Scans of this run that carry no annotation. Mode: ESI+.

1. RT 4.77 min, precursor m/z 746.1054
m/z 108.0462 intensidad 13
m/z 136.0623 intensidad 34
m/z 150.0563 intensidad 55
m/z 178.0873 intensidad 17
m/z 204.0698 intensidad 7
m/z 276.0675 intensidad 12
m/z 302.0458 intensidad 100
m/z 303.0533 intensidad 12
m/z 312.0496 intensidad 12
m/z 320.0584 intensidad 33
m/z 398.0049 intensidad 8
m/z 400.0215 intensidad 6
m/z 401.0222 intensidad 7
m/z 428.0380 intensidad 12

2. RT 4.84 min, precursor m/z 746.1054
m/z 108.0451 intensidad 5
m/z 136.0648 intensidad 31
m/z 150.0511 intensidad 12
m/z 176.9965 intensidad 5
m/z 178.0851 intensidad 6
m/z 204.0662 intensidad 6
m/z 276.0694 intensidad 4
m/z 302.0448 intensidad 100
m/z 303.0524 intensidad 10
m/z 312.0528 intensidad 11
m/z 320.0531 intensidad 14
m/z 382.0085 intensidad 4
m/z 400.0142 intensidad 12
m/z 594.0237 intensidad 7

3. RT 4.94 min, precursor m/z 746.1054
m/z 108.0448 intensidad 14
m/z 136.0636 intensidad 26
m/z 150.0554 intensidad 46
m/z 151.0583 intensidad 4
m/z 176.9948 intensidad 6
m/z 226.0706 intensidad 5
m/z 258.0533 intensidad 13
m/z 276.0612 intensidad 3
m/z 302.0456 intensidad 100
m/z 303.0426 intensidad 13
m/z 320.0559 intensidad 28
m/z 400.0136 intensidad 7
m/z 532.0300 intensidad 3
m/z 594.0230 intensidad 7

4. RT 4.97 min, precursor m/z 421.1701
m/z 105.0457 intensidad 17
m/z 136.0626 intensidad 100
m/z 168.0934 intensidad 19
m/z 184.0654 intensidad 31
m/z 198.8836 intensidad 18
m/z 204.0673 intensidad 21
m/z 232.8647 intensidad 20
m/z 232.9328 intensidad 19
m/z 240.9517 intensidad 31
m/z 258.8720 intensidad 33
m/z 269.1018 intensidad 19
m/z 282.8737 intensidad 52
m/z 298.9241 intensidad 19
m/z 344.7771 intensidad 18

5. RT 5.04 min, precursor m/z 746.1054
m/z 108.0465 intensidad 14
m/z 136.0624 intensidad 40
m/z 150.0529 intensidad 18
m/z 151.0558 intensidad 7
m/z 185.0771 intensidad 8
m/z 204.0706 intensidad 7
m/z 258.0583 intensidad 15
m/z 276.0614 intensidad 10
m/z 302.0432 intensidad 100
m/z 303.0453 intensidad 22
m/z 312.0532 intensidad 19
m/z 320.0581 intensidad 30
m/z 400.0127 intensidad 19
m/z 402.0246 intensidad 5

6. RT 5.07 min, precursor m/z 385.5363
m/z 120.0414 intensidad 24
m/z 136.0639 intensidad 100
m/z 150.0542 intensidad 65
m/z 172.0690 intensidad 26
m/z 213.8639 intensidad 29
m/z 220.9129 intensidad 27
m/z 229.0555 intensidad 21
m/z 240.0014 intensidad 21
m/z 240.8627 intensidad 30
m/z 249.8838 intensidad 28
m/z 258.8713 intensidad 43
m/z 280.8756 intensidad 20
m/z 288.8853 intensidad 48
m/z 304.8393 intensidad 22

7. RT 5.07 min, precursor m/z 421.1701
m/z 108.0425 intensidad 22
m/z 136.0653 intensidad 63
m/z 150.0603 intensidad 25
m/z 220.9222 intensidad 31
m/z 227.0586 intensidad 20
m/z 240.0839 intensidad 21
m/z 240.8975 intensidad 23
m/z 242.0766 intensidad 20
m/z 269.1056 intensidad 100
m/z 272.8688 intensidad 19
m/z 274.8065 intensidad 17
m/z 282.8799 intensidad 25
m/z 300.8875 intensidad 30
m/z 302.8569 intensidad 21

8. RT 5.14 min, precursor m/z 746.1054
m/z 108.0452 intensidad 6
m/z 136.0632 intensidad 39
m/z 150.0554 intensidad 28
m/z 204.0684 intensidad 8
m/z 256.9614 intensidad 5
m/z 276.0697 intensidad 10
m/z 302.0454 intensidad 100
m/z 303.0507 intensidad 11
m/z 312.0484 intensidad 5
m/z 320.0555 intensidad 18
m/z 321.0589 intensidad 8
m/z 330.0568 intensidad 5
m/z 410.0429 intensidad 6
m/z 594.0286 intensidad 6

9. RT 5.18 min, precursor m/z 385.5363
m/z 108.0423 intensidad 16
m/z 131.0918 intensidad 16
m/z 136.0608 intensidad 100
m/z 146.9371 intensidad 42
m/z 151.1085 intensidad 17
m/z 170.0075 intensidad 25
m/z 179.0799 intensidad 26
m/z 202.9045 intensidad 20
m/z 213.8600 intensidad 30
m/z 231.8745 intensidad 17
m/z 257.9951 intensidad 25
m/z 268.8812 intensidad 19
m/z 280.8883 intensidad 40
m/z 291.8275 intensidad 19

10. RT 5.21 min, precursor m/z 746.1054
m/z 108.0436 intensidad 14
m/z 136.0618 intensidad 65
m/z 137.0590 intensidad 9
m/z 150.0582 intensidad 29
m/z 151.0571 intensidad 6
m/z 176.9933 intensidad 6
m/z 178.0829 intensidad 7
m/z 204.0670 intensidad 11
m/z 302.0423 intensidad 100
m/z 303.0475 intensidad 26
m/z 320.0545 intensidad 26
m/z 400.0197 intensidad 8
m/z 594.0233 intensidad 7
m/z 711.0673 intensidad 6

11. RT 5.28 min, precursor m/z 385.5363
m/z 119.0370 intensidad 10
m/z 122.0647 intensidad 10
m/z 124.0433 intensidad 12
m/z 136.0606 intensidad 100
m/z 137.0593 intensidad 10
m/z 138.0591 intensidad 9
m/z 150.0533 intensidad 14
m/z 193.9218 intensidad 9
m/z 253.8451 intensidad 10
m/z 258.8710 intensidad 17
m/z 284.9107 intensidad 11
m/z 304.8561 intensidad 19
m/z 306.0256 intensidad 9
m/z 306.8667 intensidad 14

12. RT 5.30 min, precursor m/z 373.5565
m/z 108.0423 intensidad 34
m/z 119.0346 intensidad 19
m/z 122.0620 intensidad 6
m/z 130.0652 intensidad 5
m/z 136.0630 intensidad 100
m/z 136.9321 intensidad 6
m/z 148.0783 intensidad 7
m/z 178.0438 intensidad 5
m/z 198.0165 intensidad 5
m/z 198.8870 intensidad 7
m/z 204.0582 intensidad 4
m/z 240.0818 intensidad 9
m/z 273.8487 intensidad 4
m/z 280.8951 intensidad 17

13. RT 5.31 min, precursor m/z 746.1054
m/z 108.0485 intensidad 19
m/z 136.0636 intensidad 35
m/z 150.0554 intensidad 20
m/z 178.0873 intensidad 13
m/z 204.0672 intensidad 16
m/z 258.0536 intensidad 7
m/z 302.0440 intensidad 100
m/z 303.0467 intensidad 8
m/z 320.0565 intensidad 41
m/z 321.0590 intensidad 8
m/z 398.0398 intensidad 11
m/z 400.0275 intensidad 11
m/z 498.7751 intensidad 6
m/z 594.0125 intensidad 6

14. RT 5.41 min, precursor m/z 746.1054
m/z 108.0467 intensidad 12
m/z 136.0630 intensidad 26
m/z 150.0541 intensidad 25
m/z 151.0630 intensidad 7
m/z 204.0668 intensidad 8
m/z 222.0785 intensidad 12
m/z 276.0649 intensidad 6
m/z 302.0443 intensidad 100
m/z 303.0469 intensidad 21
m/z 312.0536 intensidad 6
m/z 320.0573 intensidad 21
m/z 321.0484 intensidad 8
m/z 400.0229 intensidad 18
m/z 594.0237 intensidad 8

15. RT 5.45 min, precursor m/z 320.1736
m/z 102.9408 intensidad 19
m/z 110.0058 intensidad 21
m/z 113.9679 intensidad 19
m/z 120.9490 intensidad 32
m/z 121.0635 intensidad 36
m/z 123.0567 intensidad 31
m/z 162.9803 intensidad 23
m/z 168.9021 intensidad 27
m/z 179.9925 intensidad 52
m/z 183.9115 intensidad 29
m/z 200.9172 intensidad 25
m/z 202.9084 intensidad 100
m/z 216.9215 intensidad 18
m/z 251.8203 intensidad 34

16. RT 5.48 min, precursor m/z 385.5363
m/z 102.0525 intensidad 26
m/z 119.0580 intensidad 15
m/z 122.0568 intensidad 30
m/z 136.0634 intensidad 100
m/z 136.8823 intensidad 16
m/z 150.0533 intensidad 42
m/z 151.0608 intensidad 33
m/z 156.8958 intensidad 17
m/z 166.0839 intensidad 17
m/z 214.8623 intensidad 17
m/z 221.0814 intensidad 34
m/z 226.8985 intensidad 23
m/z 263.8256 intensidad 16
m/z 272.8436 intensidad 14

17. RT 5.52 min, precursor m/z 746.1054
m/z 136.0604 intensidad 38
m/z 150.0564 intensidad 62
m/z 178.0911 intensidad 8
m/z 204.0712 intensidad 11
m/z 258.0602 intensidad 8
m/z 302.0411 intensidad 100
m/z 303.0525 intensidad 9
m/z 304.0451 intensidad 8
m/z 312.0512 intensidad 12
m/z 320.0551 intensidad 57
m/z 400.0295 intensidad 24
m/z 410.0166 intensidad 8
m/z 497.0380 intensidad 11
m/z 582.5229 intensidad 12

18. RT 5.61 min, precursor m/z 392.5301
m/z 109.0457 intensidad 17
m/z 118.9201 intensidad 19
m/z 136.0614 intensidad 100
m/z 136.9289 intensidad 14
m/z 152.9116 intensidad 12
m/z 176.9913 intensidad 20
m/z 206.1068 intensidad 7
m/z 214.8617 intensidad 13
m/z 216.9128 intensidad 19
m/z 220.9161 intensidad 16
m/z 242.8941 intensidad 8
m/z 243.8879 intensidad 7
m/z 244.8799 intensidad 9
m/z 298.9298 intensidad 7

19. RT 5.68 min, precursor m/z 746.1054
m/z 108.0413 intensidad 8
m/z 136.0613 intensidad 24
m/z 137.0624 intensidad 12
m/z 150.0547 intensidad 28
m/z 151.0627 intensidad 11
m/z 178.0947 intensidad 9
m/z 204.0628 intensidad 20
m/z 222.0866 intensidad 10
m/z 258.0477 intensidad 12
m/z 302.0448 intensidad 100
m/z 303.0495 intensidad 10
m/z 320.0589 intensidad 26
m/z 437.0977 intensidad 7
m/z 594.0356 intensidad 6

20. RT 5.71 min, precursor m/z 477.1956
m/z 110.0735 intensidad 13
m/z 164.0880 intensidad 11
m/z 188.0824 intensidad 17
m/z 265.0717 intensidad 10
m/z 266.0831 intensidad 12
m/z 281.1060 intensidad 100
m/z 294.1200 intensidad 13
m/z 297.1063 intensidad 10
m/z 309.1373 intensidad 24
m/z 310.1417 intensidad 27
m/z 375.1215 intensidad 16
m/z 377.1134 intensidad 12
m/z 400.7824 intensidad 10
m/z 444.9313 intensidad 13

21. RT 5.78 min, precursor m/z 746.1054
m/z 108.0440 intensidad 11
m/z 136.0639 intensidad 41
m/z 150.0516 intensidad 20
m/z 160.0515 intensidad 6
m/z 226.0794 intensidad 7
m/z 276.0609 intensidad 6
m/z 301.9515 intensidad 5
m/z 302.0436 intensidad 100
m/z 312.0483 intensidad 8
m/z 320.0565 intensidad 17
m/z 321.0549 intensidad 13
m/z 396.0958 intensidad 8
m/z 400.0260 intensidad 18
m/z 496.0390 intensidad 5

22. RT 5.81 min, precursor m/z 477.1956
m/z 110.0712 intensidad 14
m/z 195.0737 intensidad 13
m/z 196.0738 intensidad 11
m/z 216.8954 intensidad 10
m/z 218.9315 intensidad 11
m/z 238.0704 intensidad 12
m/z 253.1062 intensidad 15
m/z 280.0923 intensidad 10
m/z 281.1034 intensidad 100
m/z 309.1270 intensidad 15
m/z 310.1397 intensidad 42
m/z 347.0765 intensidad 15
m/z 459.1944 intensidad 17
m/z 460.1902 intensidad 11

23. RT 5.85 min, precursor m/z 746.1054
m/z 136.0639 intensidad 25
m/z 137.0601 intensidad 10
m/z 150.0533 intensidad 35
m/z 151.0539 intensidad 8
m/z 178.0887 intensidad 9
m/z 259.0573 intensidad 8
m/z 277.0613 intensidad 12
m/z 302.0443 intensidad 100
m/z 312.0559 intensidad 7
m/z 320.0530 intensidad 17
m/z 321.0485 intensidad 11
m/z 355.1151 intensidad 7
m/z 410.0244 intensidad 10
m/z 594.0167 intensidad 10

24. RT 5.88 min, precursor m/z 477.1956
m/z 194.9440 intensidad 21
m/z 211.1030 intensidad 51
m/z 240.0659 intensidad 43
m/z 280.0912 intensidad 48
m/z 281.1098 intensidad 100
m/z 282.1123 intensidad 100
m/z 283.1187 intensidad 20
m/z 297.1051 intensidad 33
m/z 299.1562 intensidad 26
m/z 309.1422 intensidad 57
m/z 310.1412 intensidad 52
m/z 311.1399 intensidad 27
m/z 375.1032 intensidad 27
m/z 459.1893 intensidad 37

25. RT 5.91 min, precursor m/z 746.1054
m/z 136.0606 intensidad 29
m/z 137.0638 intensidad 30
m/z 148.0651 intensidad 11
m/z 150.0578 intensidad 41
m/z 178.0885 intensidad 13
m/z 222.0912 intensidad 10
m/z 276.0625 intensidad 8
m/z 302.0469 intensidad 100
m/z 303.0590 intensidad 24
m/z 312.0523 intensidad 11
m/z 320.0570 intensidad 50
m/z 321.0692 intensidad 10
m/z 479.0998 intensidad 8
m/z 493.7391 intensidad 8

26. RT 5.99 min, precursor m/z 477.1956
m/z 136.0652 intensidad 59
m/z 136.9373 intensidad 32
m/z 202.9008 intensidad 26
m/z 210.0512 intensidad 33
m/z 223.9992 intensidad 50
m/z 254.8445 intensidad 33
m/z 281.1056 intensidad 100
m/z 282.1113 intensidad 37
m/z 310.1551 intensidad 61
m/z 325.1351 intensidad 47
m/z 344.8465 intensidad 40
m/z 375.1190 intensidad 25
m/z 408.8150 intensidad 29
m/z 459.1753 intensidad 28

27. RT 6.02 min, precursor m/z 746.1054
m/z 108.0452 intensidad 15
m/z 136.0628 intensidad 46
m/z 150.0527 intensidad 37
m/z 151.0658 intensidad 14
m/z 204.0675 intensidad 24
m/z 258.0528 intensidad 24
m/z 276.0559 intensidad 13
m/z 294.0796 intensidad 21
m/z 301.0482 intensidad 11
m/z 302.0444 intensidad 100
m/z 303.0444 intensidad 38
m/z 320.0572 intensidad 28
m/z 400.0375 intensidad 12
m/z 741.3990 intensidad 10

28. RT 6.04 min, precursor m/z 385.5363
m/z 108.0428 intensidad 50
m/z 136.0654 intensidad 96
m/z 137.0578 intensidad 56
m/z 149.0719 intensidad 49
m/z 158.9837 intensidad 43
m/z 177.0070 intensidad 52
m/z 218.9644 intensidad 69
m/z 220.9220 intensidad 52
m/z 222.9126 intensidad 78
m/z 224.8768 intensidad 100
m/z 246.9639 intensidad 66
m/z 262.8761 intensidad 42
m/z 282.8779 intensidad 49
m/z 357.9141 intensidad 61

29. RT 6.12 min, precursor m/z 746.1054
m/z 105.0303 intensidad 10
m/z 136.0612 intensidad 22
m/z 150.0572 intensidad 54
m/z 176.0167 intensidad 9
m/z 255.0060 intensidad 10
m/z 258.0552 intensidad 15
m/z 301.0504 intensidad 9
m/z 302.0431 intensidad 100
m/z 303.0461 intensidad 14
m/z 312.0588 intensidad 13
m/z 320.0547 intensidad 38
m/z 330.0528 intensidad 12
m/z 382.0171 intensidad 11
m/z 400.0218 intensidad 20

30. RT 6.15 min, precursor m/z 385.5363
m/z 100.9704 intensidad 51
m/z 119.0367 intensidad 28
m/z 122.0475 intensidad 34
m/z 136.0689 intensidad 90
m/z 151.0525 intensidad 57
m/z 160.9974 intensidad 38
m/z 169.0092 intensidad 34
m/z 176.0718 intensidad 34
m/z 176.9937 intensidad 47
m/z 206.0669 intensidad 26
m/z 222.8901 intensidad 29
m/z 224.9068 intensidad 45
m/z 258.8673 intensidad 41
m/z 282.8828 intensidad 100

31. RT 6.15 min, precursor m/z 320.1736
m/z 120.9541 intensidad 32
m/z 128.9389 intensidad 21
m/z 140.9502 intensidad 17
m/z 142.9717 intensidad 37
m/z 168.9147 intensidad 31
m/z 172.9415 intensidad 19
m/z 175.9888 intensidad 29
m/z 182.9097 intensidad 43
m/z 184.9041 intensidad 96
m/z 186.9049 intensidad 36
m/z 188.9277 intensidad 44
m/z 202.9121 intensidad 100
m/z 217.0553 intensidad 45
m/z 251.1201 intensidad 17

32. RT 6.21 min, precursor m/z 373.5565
m/z 108.0463 intensidad 31
m/z 109.0485 intensidad 8
m/z 119.0376 intensidad 9
m/z 120.0402 intensidad 8
m/z 122.0577 intensidad 11
m/z 136.0628 intensidad 100
m/z 137.0620 intensidad 11
m/z 148.0367 intensidad 9
m/z 204.0722 intensidad 5
m/z 226.8866 intensidad 5
m/z 243.8364 intensidad 15
m/z 254.8627 intensidad 6
m/z 280.8864 intensidad 12
m/z 320.0520 intensidad 6

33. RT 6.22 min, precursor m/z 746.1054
m/z 108.0439 intensidad 25
m/z 136.0646 intensidad 41
m/z 137.0583 intensidad 10
m/z 150.0556 intensidad 34
m/z 302.0440 intensidad 100
m/z 312.0536 intensidad 10
m/z 320.0507 intensidad 31
m/z 329.1639 intensidad 8
m/z 363.0121 intensidad 12
m/z 400.0188 intensidad 9
m/z 410.0366 intensidad 9
m/z 443.8858 intensidad 10
m/z 556.8926 intensidad 11
m/z 576.0182 intensidad 12

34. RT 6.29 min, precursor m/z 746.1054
m/z 108.0457 intensidad 8
m/z 124.0430 intensidad 7
m/z 136.0608 intensidad 39
m/z 137.0626 intensidad 8
m/z 150.0581 intensidad 8
m/z 176.9886 intensidad 12
m/z 258.0534 intensidad 11
m/z 302.0421 intensidad 100
m/z 303.0304 intensidad 14
m/z 304.0449 intensidad 14
m/z 320.0564 intensidad 18
m/z 400.0242 intensidad 12
m/z 441.8230 intensidad 8
m/z 464.0948 intensidad 8

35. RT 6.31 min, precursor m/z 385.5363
m/z 108.0429 intensidad 100
m/z 118.9217 intensidad 50
m/z 119.0360 intensidad 85
m/z 122.0557 intensidad 48
m/z 130.9292 intensidad 40
m/z 136.0650 intensidad 90
m/z 137.0694 intensidad 82
m/z 150.0523 intensidad 41
m/z 188.9231 intensidad 45
m/z 222.8867 intensidad 80
m/z 224.8678 intensidad 55
m/z 246.9385 intensidad 54
m/z 286.8506 intensidad 44
m/z 288.8909 intensidad 47

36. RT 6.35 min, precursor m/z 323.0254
m/z 119.0299 intensidad 8
m/z 128.0581 intensidad 10
m/z 134.9137 intensidad 10
m/z 160.9250 intensidad 14
m/z 168.9011 intensidad 9
m/z 177.0015 intensidad 11
m/z 184.8979 intensidad 7
m/z 186.9103 intensidad 9
m/z 202.2091 intensidad 6
m/z 202.9097 intensidad 100
m/z 203.0789 intensidad 6
m/z 214.8629 intensidad 12
m/z 219.1435 intensidad 11
m/z 220.9213 intensidad 29

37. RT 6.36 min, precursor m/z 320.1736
m/z 100.9475 intensidad 21
m/z 102.9661 intensidad 15
m/z 120.9526 intensidad 32
m/z 125.0564 intensidad 32
m/z 140.9496 intensidad 22
m/z 151.9097 intensidad 18
m/z 178.9062 intensidad 13
m/z 189.9032 intensidad 35
m/z 190.9047 intensidad 13
m/z 201.9187 intensidad 14
m/z 202.9093 intensidad 100
m/z 214.8563 intensidad 14
m/z 216.9268 intensidad 16
m/z 220.9218 intensidad 30

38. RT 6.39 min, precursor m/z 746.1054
m/z 109.0449 intensidad 11
m/z 136.0601 intensidad 21
m/z 149.0435 intensidad 6
m/z 150.0557 intensidad 16
m/z 151.0606 intensidad 10
m/z 162.0373 intensidad 11
m/z 178.0844 intensidad 7
m/z 276.0625 intensidad 17
m/z 302.0441 intensidad 100
m/z 320.0565 intensidad 31
m/z 321.0629 intensidad 6
m/z 330.0668 intensidad 7
m/z 479.1092 intensidad 6
m/z 550.0523 intensidad 8

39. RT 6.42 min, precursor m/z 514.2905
m/z 100.0468 intensidad 57
m/z 136.0642 intensidad 45
m/z 232.1161 intensidad 22
m/z 255.1929 intensidad 100
m/z 275.9801 intensidad 26
m/z 329.8896 intensidad 36
m/z 342.8595 intensidad 23
m/z 384.8508 intensidad 20
m/z 385.6984 intensidad 36
m/z 386.7917 intensidad 20
m/z 391.7769 intensidad 25
m/z 409.1470 intensidad 21
m/z 409.8481 intensidad 25
m/z 422.8445 intensidad 23

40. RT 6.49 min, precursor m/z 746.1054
m/z 136.0622 intensidad 45
m/z 150.0542 intensidad 24
m/z 176.9966 intensidad 14
m/z 178.0859 intensidad 17
m/z 225.1118 intensidad 23
m/z 276.0573 intensidad 20
m/z 302.0423 intensidad 100
m/z 303.0476 intensidad 60
m/z 320.0606 intensidad 87
m/z 321.0582 intensidad 15
m/z 400.0417 intensidad 27
m/z 437.1064 intensidad 17
m/z 544.7484 intensidad 12
m/z 644.8145 intensidad 17

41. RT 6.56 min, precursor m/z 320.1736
m/z 119.0488 intensidad 13
m/z 138.9089 intensidad 15
m/z 138.9646 intensidad 7
m/z 140.9571 intensidad 18
m/z 148.9480 intensidad 13
m/z 152.9040 intensidad 9
m/z 175.9123 intensidad 10
m/z 182.9107 intensidad 7
m/z 184.9068 intensidad 36
m/z 187.8666 intensidad 16
m/z 196.9521 intensidad 17
m/z 198.9337 intensidad 13
m/z 202.9091 intensidad 100
m/z 205.0530 intensidad 10

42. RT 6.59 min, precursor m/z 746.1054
m/z 108.0422 intensidad 13
m/z 136.0624 intensidad 48
m/z 150.0544 intensidad 9
m/z 176.0672 intensidad 10
m/z 204.0718 intensidad 14
m/z 258.0513 intensidad 13
m/z 302.0468 intensidad 100
m/z 304.0513 intensidad 10
m/z 320.0530 intensidad 38
m/z 321.0511 intensidad 14
m/z 398.0156 intensidad 10
m/z 400.0286 intensidad 15
m/z 490.0981 intensidad 11
m/z 496.0424 intensidad 21

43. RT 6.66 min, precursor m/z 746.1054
m/z 108.0402 intensidad 21
m/z 136.0629 intensidad 100
m/z 150.0618 intensidad 41
m/z 176.9888 intensidad 21
m/z 204.0691 intensidad 33
m/z 222.0800 intensidad 25
m/z 240.0839 intensidad 16
m/z 302.0465 intensidad 95
m/z 303.0435 intensidad 33
m/z 312.0467 intensidad 12
m/z 318.0470 intensidad 18
m/z 320.0558 intensidad 87
m/z 410.0245 intensidad 19
m/z 559.0644 intensidad 25

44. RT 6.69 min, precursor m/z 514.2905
m/z 100.0506 intensidad 70
m/z 136.0615 intensidad 70
m/z 224.1447 intensidad 100
m/z 224.1904 intensidad 18
m/z 291.8963 intensidad 23
m/z 303.3601 intensidad 24
m/z 330.8920 intensidad 24
m/z 348.8371 intensidad 37
m/z 362.8075 intensidad 38
m/z 376.8174 intensidad 18
m/z 392.8094 intensidad 72
m/z 423.9800 intensidad 30
m/z 433.7284 intensidad 30
m/z 434.8465 intensidad 27

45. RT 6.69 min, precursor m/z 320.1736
m/z 100.9913 intensidad 35
m/z 102.9424 intensidad 100
m/z 103.9548 intensidad 17
m/z 105.0136 intensidad 44
m/z 138.9664 intensidad 29
m/z 140.9584 intensidad 13
m/z 141.9210 intensidad 15
m/z 144.9427 intensidad 31
m/z 184.9020 intensidad 49
m/z 189.0480 intensidad 24
m/z 189.8622 intensidad 21
m/z 202.9088 intensidad 39
m/z 220.9168 intensidad 100
m/z 247.0511 intensidad 16

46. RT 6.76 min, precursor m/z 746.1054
m/z 108.0471 intensidad 13
m/z 136.0619 intensidad 45
m/z 150.0544 intensidad 29
m/z 204.0657 intensidad 12
m/z 222.0785 intensidad 12
m/z 276.0666 intensidad 22
m/z 302.0426 intensidad 100
m/z 303.0517 intensidad 32
m/z 320.0587 intensidad 42
m/z 330.0615 intensidad 11
m/z 400.0161 intensidad 21
m/z 419.0872 intensidad 12
m/z 497.7416 intensidad 11
m/z 537.8961 intensidad 13

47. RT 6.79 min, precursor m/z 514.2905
m/z 100.0443 intensidad 90
m/z 219.0271 intensidad 37
m/z 287.8700 intensidad 43
m/z 298.9022 intensidad 62
m/z 303.8484 intensidad 55
m/z 312.8918 intensidad 28
m/z 316.8494 intensidad 100
m/z 325.8220 intensidad 68
m/z 327.0874 intensidad 31
m/z 336.8329 intensidad 37
m/z 340.8449 intensidad 77
m/z 365.7520 intensidad 27
m/z 376.8623 intensidad 29
m/z 430.2923 intensidad 26

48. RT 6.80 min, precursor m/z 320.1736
m/z 103.9484 intensidad 19
m/z 118.9165 intensidad 24
m/z 120.9547 intensidad 35
m/z 121.9542 intensidad 22
m/z 137.0160 intensidad 14
m/z 140.9514 intensidad 16
m/z 173.9155 intensidad 31
m/z 183.9103 intensidad 19
m/z 184.8984 intensidad 54
m/z 186.9310 intensidad 22
m/z 200.9171 intensidad 27
m/z 202.9087 intensidad 100
m/z 220.9120 intensidad 44
m/z 224.8754 intensidad 24

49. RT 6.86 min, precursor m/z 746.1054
m/z 108.0485 intensidad 12
m/z 136.0635 intensidad 23
m/z 150.0527 intensidad 13
m/z 160.0782 intensidad 5
m/z 204.0633 intensidad 9
m/z 258.0498 intensidad 5
m/z 276.0699 intensidad 7
m/z 302.0463 intensidad 100
m/z 303.0538 intensidad 6
m/z 320.0649 intensidad 28
m/z 400.0142 intensidad 8
m/z 410.0188 intensidad 7
m/z 490.8905 intensidad 6
m/z 514.0692 intensidad 6

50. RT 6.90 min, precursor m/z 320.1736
m/z 122.9392 intensidad 36
m/z 129.0502 intensidad 56
m/z 131.0872 intensidad 35
m/z 136.9368 intensidad 39
m/z 156.9636 intensidad 34
m/z 157.0941 intensidad 46
m/z 160.9047 intensidad 37
m/z 172.9325 intensidad 70
m/z 176.8829 intensidad 79
m/z 178.9955 intensidad 37
m/z 184.8944 intensidad 100
m/z 189.0862 intensidad 42
m/z 200.9171 intensidad 66
m/z 202.9106 intensidad 95

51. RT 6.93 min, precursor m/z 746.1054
m/z 108.0386 intensidad 11
m/z 136.0643 intensidad 62
m/z 150.0536 intensidad 36
m/z 258.0569 intensidad 11
m/z 276.0638 intensidad 34
m/z 301.0513 intensidad 15
m/z 302.0452 intensidad 100
m/z 303.0548 intensidad 15
m/z 304.0490 intensidad 21
m/z 312.0478 intensidad 22
m/z 320.0587 intensidad 39
m/z 322.8571 intensidad 10
m/z 410.0213 intensidad 17
m/z 531.9344 intensidad 15

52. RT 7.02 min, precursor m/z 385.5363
m/z 109.0736 intensidad 17
m/z 136.0669 intensidad 100
m/z 146.0603 intensidad 28
m/z 147.0792 intensidad 29
m/z 150.0480 intensidad 42
m/z 182.0208 intensidad 24
m/z 190.0341 intensidad 33
m/z 214.8894 intensidad 33
m/z 216.9032 intensidad 17
m/z 242.8927 intensidad 33
m/z 250.9002 intensidad 21
m/z 267.9972 intensidad 28
m/z 282.8867 intensidad 30
m/z 299.9240 intensidad 18

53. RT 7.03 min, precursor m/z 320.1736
m/z 120.9496 intensidad 22
m/z 144.1042 intensidad 27
m/z 153.9061 intensidad 10
m/z 161.9774 intensidad 14
m/z 176.9446 intensidad 12
m/z 177.0636 intensidad 12
m/z 182.9095 intensidad 25
m/z 184.9029 intensidad 74
m/z 196.9582 intensidad 13
m/z 201.9223 intensidad 13
m/z 202.9130 intensidad 100
m/z 220.9129 intensidad 55
m/z 222.8496 intensidad 12
m/z 242.8862 intensidad 33

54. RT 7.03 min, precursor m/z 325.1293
m/z 102.9475 intensidad 8
m/z 123.0556 intensidad 6
m/z 132.9047 intensidad 6
m/z 137.9599 intensidad 7
m/z 140.9489 intensidad 22
m/z 142.9438 intensidad 10
m/z 180.8687 intensidad 6
m/z 184.8974 intensidad 9
m/z 200.9108 intensidad 11
m/z 202.9099 intensidad 100
m/z 212.1174 intensidad 8
m/z 220.9158 intensidad 60
m/z 221.8846 intensidad 6
m/z 256.8293 intensidad 9

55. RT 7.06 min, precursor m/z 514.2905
m/z 100.0450 intensidad 27
m/z 101.0461 intensidad 64
m/z 113.0702 intensidad 33
m/z 188.9973 intensidad 31
m/z 200.0748 intensidad 20
m/z 262.0218 intensidad 39
m/z 287.8465 intensidad 45
m/z 306.1424 intensidad 18
m/z 313.8482 intensidad 79
m/z 350.8829 intensidad 43
m/z 361.1941 intensidad 100
m/z 380.8421 intensidad 22
m/z 396.8446 intensidad 25
m/z 448.7997 intensidad 20

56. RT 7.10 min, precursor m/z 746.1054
m/z 106.0342 intensidad 7
m/z 124.0410 intensidad 7
m/z 136.0613 intensidad 59
m/z 150.0534 intensidad 9
m/z 204.0691 intensidad 10
m/z 258.0534 intensidad 12
m/z 276.0617 intensidad 10
m/z 302.0423 intensidad 100
m/z 303.0402 intensidad 16
m/z 312.0522 intensidad 12
m/z 320.0637 intensidad 34
m/z 330.0638 intensidad 6
m/z 400.0276 intensidad 11
m/z 575.7411 intensidad 9

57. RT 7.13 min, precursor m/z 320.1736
m/z 113.9571 intensidad 24
m/z 118.0180 intensidad 23
m/z 135.0052 intensidad 28
m/z 140.9573 intensidad 54
m/z 142.9396 intensidad 58
m/z 152.8997 intensidad 21
m/z 154.9073 intensidad 35
m/z 157.9165 intensidad 70
m/z 183.9049 intensidad 31
m/z 184.9011 intensidad 69
m/z 202.9084 intensidad 100
m/z 204.9060 intensidad 50
m/z 263.2198 intensidad 48
m/z 304.8330 intensidad 53

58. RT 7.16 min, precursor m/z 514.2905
m/z 100.0456 intensidad 30
m/z 123.0575 intensidad 46
m/z 136.0627 intensidad 100
m/z 137.0670 intensidad 43
m/z 204.0623 intensidad 63
m/z 233.1375 intensidad 66
m/z 273.0240 intensidad 18
m/z 302.0557 intensidad 26
m/z 312.0535 intensidad 82
m/z 347.8415 intensidad 40
m/z 347.9538 intensidad 18
m/z 360.8175 intensidad 32
m/z 369.8119 intensidad 34
m/z 396.7791 intensidad 49

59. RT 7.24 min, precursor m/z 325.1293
m/z 118.9221 intensidad 11
m/z 125.0554 intensidad 9
m/z 132.9645 intensidad 13
m/z 140.9539 intensidad 16
m/z 158.8915 intensidad 12
m/z 191.8667 intensidad 15
m/z 202.9106 intensidad 100
m/z 204.9147 intensidad 8
m/z 220.8708 intensidad 10
m/z 220.9159 intensidad 14
m/z 223.8717 intensidad 7
m/z 224.8463 intensidad 16
m/z 242.9604 intensidad 10
m/z 244.8817 intensidad 14

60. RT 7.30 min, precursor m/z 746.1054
m/z 136.0618 intensidad 44
m/z 150.0517 intensidad 49
m/z 204.0694 intensidad 20
m/z 302.0433 intensidad 100
m/z 303.0451 intensidad 12
m/z 304.0564 intensidad 17
m/z 312.0557 intensidad 24
m/z 320.0501 intensidad 38
m/z 382.0052 intensidad 12
m/z 400.0233 intensidad 40
m/z 533.1238 intensidad 14
m/z 577.0731 intensidad 17
m/z 607.1870 intensidad 11
m/z 614.0801 intensidad 13

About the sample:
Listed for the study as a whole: Human, Rat, Mouse, Monkey
MS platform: 6530 QTOF/MS
Material: liver microsomes
Time: 4 h
Study: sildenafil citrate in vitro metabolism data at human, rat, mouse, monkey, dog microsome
